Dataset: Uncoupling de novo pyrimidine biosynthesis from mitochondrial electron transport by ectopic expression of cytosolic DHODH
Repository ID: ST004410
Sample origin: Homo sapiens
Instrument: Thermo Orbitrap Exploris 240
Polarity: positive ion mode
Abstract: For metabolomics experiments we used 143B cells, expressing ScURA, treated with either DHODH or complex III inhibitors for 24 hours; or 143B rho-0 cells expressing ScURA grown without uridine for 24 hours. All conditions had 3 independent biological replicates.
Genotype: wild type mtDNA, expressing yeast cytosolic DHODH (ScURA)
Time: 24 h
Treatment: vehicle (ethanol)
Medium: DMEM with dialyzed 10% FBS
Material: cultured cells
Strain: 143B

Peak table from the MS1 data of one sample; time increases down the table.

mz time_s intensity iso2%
134.045 471 1.6e5 -
352.055 471 1.4e5 -
323.145 471 1.3e5 -
185.071 472 9.2e5 -
148.065 472 5.7e5 -
523.147 472 3.7e5 -
101.060 472 2.8e5 -
225.196 472 2.1e5 -
359.148 472 1.8e5 -
425.044 472 1.5e5 -
395.119 472 1.5e5 -
551.124 472 1.2e5 -
253.216 472 1.1e5 -
235.129 472 1.0e5 -
148.065 473 5.1e5 -
333.177 473 2.9e5 -
198.052 473 2.7e5 -
234.077 473 2.2e5 -
83.060 473 1.4e5 -
190.068 473 1.3e5 -
158.154 473 1.0e5 -
72.081 474 2.4e5 -
130.054 474 1.7e5 -
535.121 474 1.6e5 -
353.029 474 1.5e5 -
106.086 474 1.3e5 -
299.258 474 1.2e5 -
399.129 475 1.0e6 -
149.057 475 5.4e5 -
263.050 475 3.0e5 -
85.028 475 2.0e5 -
238.045 475 1.4e5 -
247.002 475 1.3e5 -
184.086 476 1.0e6 -
184.058 476 7.0e5 -
245.007 476 4.8e5 -
421.111 476 3.8e5 -
196.118 476 2.2e5 -
131.047 476 1.7e5 -
352.125 476 1.3e5 -
184.051 477 4.5e5 -
351.033 477 3.6e5 -
131.034 477 2.5e5 -
184.028 477 2.2e5 -
168.123 477 2.1e5 -
534.100 477 1.8e5 -
547.077 477 1.4e5 -
353.108 478 5.8e5 -
98.984 478 5.3e5 -
352.306 478 4.9e5 -
696.205 478 3.4e5 -
103.058 478 2.4e5 -
207.059 478 2.2e5 -
148.035 478 1.9e5 -
208.170 478 3.6e5 -
336.274 478 2.1e5 -
641.739 479 6.8e5 -
714.738 479 3.6e5 -
328.197 479 2.0e5 -
91.785 480 8.0e5 -
63.092 480 3.0e5 -
308.097 480 2.1e5 -
86.096 481 1.1e6 -
572.188 481 9.5e5 -
377.151 481 7.6e5 -
396.165 481 7.4e5 -
226.926 481 7.1e5 -
733.272 481 6.1e5 -
480.654 481 6.0e5 -
395.099 481 5.7e5 -
390.125 481 3.8e5 -
308.280 481 3.7e5 -
486.632 481 3.0e5 -
256.175 481 2.5e5 -
327.008 481 2.4e5 -
61.134 482 3.6e5 -
652.730 482 3.3e5 -
71.073 482 1.7e5 -
80.974 482 1.5e5 -
561.197 483 6.6e5 -
477.646 483 2.6e5 -
568.179 483 2.1e5 -
367.152 484 1.1e6 -
60.044 484 4.4e5 -
592.162 484 4.3e5 -
88.039 484 3.9e5 -
119.118 484 2.6e5 -
184.087 485 1.0e6 -
370.147 485 5.1e5 -
397.157 485 3.1e5 -
390.103 485 2.9e5 -
470.144 485 2.6e5 -
297.588 486 5.2e5 -
226.927 486 4.3e5 -
168.123 486 3.2e5 -
183.161 486 2.5e5 -
90.055 486 2.2e5 -
130.159 486 1.9e5 -
457.135 486 1.2e5 -
380.301 487 1.9e5 -
103.087 487 1.8e5 -
350.290 487 1.6e5 -
179.092 487 1.6e5 -
87.044 487 1.5e5 -
309.089 487 1.5e5 -
267.144 487 1.2e5 -
513.139 488 1.1e6 -
381.103 488 6.7e5 -
329.005 488 2.9e5 -
118.061 488 2.7e5 -
158.045 488 1.5e5 -
489.248 488 1.3e5 -
149.081 488 1.1e5 -
106.086 488 9.7e4 -
162.076 489 3.9e5 -
274.069 489 3.1e5 -
194.102 489 1.0e5 -
222.029 490 4.5e5 -
176.055 490 3.8e5 -
146.165 490 3.0e5 -
893.444 490 2.0e5 -
535.121 490 2.0e5 -
456.201 490 1.7e5 -
345.106 490 1.6e5 -
331.076 490 1.4e5 -
401.216 490 1.2e5 -
210.134 490 1.0e5 -
159.076 490 8.8e4 -
507.112 491 2.7e5 -
246.156 491 2.1e5 -
485.130 491 2.0e5 -
218.150 491 1.8e5 -
416.112 491 1.4e5 -
112.087 491 1.2e5 -
462.121 491 9.4e4 -
158.154 491 8.2e4 -
546.203 491 7.6e4 -
342.212 491 7.4e4 -
223.180 491 6.5e4 -
296.051 491 6.5e4 -
224.113 491 6.3e4 -
285.206 491 6.1e4 -
841.868 492 3.5e5 -
417.143 492 2.8e5 -
382.019 492 2.1e5 -
284.033 492 1.9e5 -
348.070 492 1.9e5 -
238.129 492 1.5e5 -
166.086 492 8.4e4 -
212.149 492 7.5e4 -
359.148 492 6.1e4 -
169.058 492 1.9e5 -
358.164 492 1.7e5 -
253.216 492 1.0e5 -
148.064 492 8.6e4 -
322.259 492 7.4e4 -
139.018 492 7.3e4 -
548.171 493 2.6e5 -
375.090 493 1.6e5 -
330.073 494 9.2e5 -
234.077 494 7.9e5 -
148.062 494 1.7e5 -
490.177 494 1.6e5 -
813.137 494 1.6e5 -
582.210 494 1.6e5 -
192.024 494 1.5e5 -
268.139 494 1.5e5 -
176.103 494 1.4e5 -
228.037 494 1.2e5 -
252.144 494 1.0e5 -
310.113 494 8.3e4 -
346.047 494 8.0e4 -
159.113 494 7.2e4 -
391.284 494 6.4e4 -
237.185 494 6.3e4 -
248.160 494 6.1e4 -
250.051 495 2.2e5 -
519.179 495 1.7e5 -
352.055 495 1.3e5 -
315.158 495 1.2e5 -
576.193 495 9.5e4 -
216.066 495 6.1e4 -
146.081 496 1.3e5 -
324.046 496 1.2e5 -
414.164 496 8.6e4 -
761.283 496 7.8e4 -
423.183 496 7.6e4 -
293.084 496 6.8e4 -
86.060 497 2.6e5 -
276.167 497 1.5e5 -
442.185 497 1.4e5 -
610.232 497 1.4e5 -
355.011 497 1.2e5 -
285.119 497 1.1e5 -
279.159 497 8.5e4 -
418.205 497 6.7e4 -
169.134 497 6.2e4 -
365.106 498 9.9e5 -
103.087 498 3.1e5 -
361.075 498 1.1e5 -
